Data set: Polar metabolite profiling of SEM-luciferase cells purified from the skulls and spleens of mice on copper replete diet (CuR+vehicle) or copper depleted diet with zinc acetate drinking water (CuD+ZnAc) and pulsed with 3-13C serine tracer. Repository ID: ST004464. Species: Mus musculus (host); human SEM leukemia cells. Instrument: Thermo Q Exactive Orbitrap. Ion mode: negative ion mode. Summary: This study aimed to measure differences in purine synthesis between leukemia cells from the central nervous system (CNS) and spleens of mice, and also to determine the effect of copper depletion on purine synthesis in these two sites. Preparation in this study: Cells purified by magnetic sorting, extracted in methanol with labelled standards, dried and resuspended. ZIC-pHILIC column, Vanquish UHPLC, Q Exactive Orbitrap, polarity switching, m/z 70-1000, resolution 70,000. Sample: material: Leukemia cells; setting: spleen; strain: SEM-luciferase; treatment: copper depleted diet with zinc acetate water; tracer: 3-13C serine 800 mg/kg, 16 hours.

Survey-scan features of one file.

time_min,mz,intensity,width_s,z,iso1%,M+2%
2.99,70.996,2.2e6,7,-,-,-
2.99,291.950,1.9e6,14,-,-,-
3.01,105.022,2.6e6,26,-,-,-
3.01,124.012,2.2e6,20,-,-,-
3.01,184.979,2.0e6,10,-,-,-
3.01,137.978,2.0e6,20,-,-,-
3.03,844.899,3.1e6,3,-,-,-
3.03,168.046,1.9e6,9,-,-,-
3.03,91.718,1.4e6,9,-,-,-
3.05,138.992,3.0e6,7,-,-,-
3.05,79.019,2.5e6,17,-,-,-
3.06,258.012,2.5e6,11,-,-,-
3.06,111.991,2.0e6,22,-,-,-
3.08,174.015,2.4e6,14,-,-,-
3.08,205.982,2.4e6,10,-,-,-
3.10,108.994,1.6e6,14,-,-,-
3.14,198.986,2.7e6,15,-,-,-
3.14,170.992,2.3e6,25,-,-,-
3.16,122.007,2.1e6,6,-,-,-
3.18,139.023,2.8e6,36,-,-,-
3.18,257.929,2.4e6,10,-,-,-
3.20,141.985,2.7e6,16,-,-,-
3.22,263.972,2.6e6,5,-,-,-
3.24,109.983,3.1e6,54,-,-,-
3.26,156.996,2.8e6,20,-,-,-
3.27,147.015,1.8e6,21,-,-,-
3.31,192.979,3.2e6,53,-,-,-
3.31,160.489,3.1e6,15,-,-,-
3.33,395.176,2.7e6,25,-,-,-
3.33,198.986,2.6e6,7,-,-,-
3.37,201.997,2.5e6,29,-,-,-
3.39,111.986,2.4e6,17,-,-,-
3.43,243.986,3.6e6,34,-,-,-
3.45,174.015,2.8e6,21,-,-,-
3.45,229.017,2.6e6,14,-,-,-
3.47,261.990,3.1e6,21,-,-,-
3.47,394.917,2.6e6,8,-,-,-
3.49,286.973,2.8e6,7,-,-,-
3.50,339.201,3.2e6,15,-,-,-
3.54,189.980,3.4e6,30,-,-,-
3.54,138.969,3.0e6,15,-,-,-
3.58,233.987,2.4e6,16,-,-,-
3.60,219.983,3.2e6,39,-,-,-
3.62,325.185,2.7e6,5,-,-,-
3.64,241.975,2.9e6,17,-,-,-
3.66,94.996,3.2e6,67,-,-,-
3.66,310.978,2.4e6,13,-,-,-
3.68,247.978,2.9e6,41,-,-,-
3.68,490.059,2.9e6,10,-,-,-
3.68,91.717,2.8e6,10,-,-,-
3.70,220.974,3.0e6,54,-,-,-
3.70,111.986,2.8e6,11,-,-,-
3.75,141.985,3.2e6,8,-,-,-
3.75,178.989,2.3e6,8,-,-,-
3.75,311.169,2.2e6,9,-,-,-
3.77,153.989,3.2e6,29,-,-,-
3.77,217.982,3.1e6,16,-,-,-
3.77,156.996,2.6e6,21,-,-,-
3.79,194.012,3.5e6,16,-,-,-
3.79,618.958,3.4e6,28,-,-,-
3.79,813.928,2.6e6,20,-,-,-
3.83,139.023,3.1e6,31,-,-,-
3.83,201.997,1.8e6,8,-,-,-
3.85,156.001,3.1e6,14,-,-,-
3.87,174.015,1.9e6,6,-,-,-
3.93,150.002,2.3e6,21,-,-,-
3.93,78.906,2.1e6,69,-,-,-
3.96,220.974,3.1e6,20,-,-,-
4.02,84.976,3.2e6,11,-,-,-
4.02,230.995,3.1e6,13,-,-,-
4.06,88.218,1.7e6,6,-,-,-
4.08,176.018,3.0e6,7,-,-,-
4.14,243.991,2.2e6,9,-,-,-
4.14,182.010,1.8e6,12,-,-,-
4.16,277.990,3.2e6,8,-,-,-
4.16,428.934,2.9e6,8,-,-,-
4.19,168.046,3.6e6,14,-,-,-
4.19,176.984,2.9e6,33,-,-,-
4.19,177.002,2.3e6,9,-,-,-
4.19,395.171,2.3e6,5,-,-,-
4.25,217.982,3.1e6,14,-,-,-
4.27,88.107,3.5e6,75,-,-,-
4.27,140.991,3.0e6,66,-,-,-
4.27,192.979,2.4e6,23,-,-,-
4.27,88.217,1.6e6,6,-,-,-
4.29,138.969,2.8e6,25,-,-,-
4.31,229.017,2.9e6,8,-,-,-
4.31,152.985,2.8e6,10,-,-,-
4.31,141.985,1.9e6,7,-,-,-
4.31,88.218,1.8e6,13,-,-,-
4.33,201.997,2.6e6,22,-,-,-
4.37,88.108,2.7e6,37,-,-,-
4.39,84.976,3.2e6,30,-,-,-
4.41,228.008,2.8e6,21,-,-,-
4.44,220.974,2.9e6,14,-,-,-
4.44,168.046,2.8e6,23,-,-,-
4.48,176.018,2.8e6,14,-,-,-
4.48,174.015,2.6e6,14,-,-,-
4.50,173.007,3.1e6,6,-,-,-
4.50,147.015,1.9e6,10,-,-,-
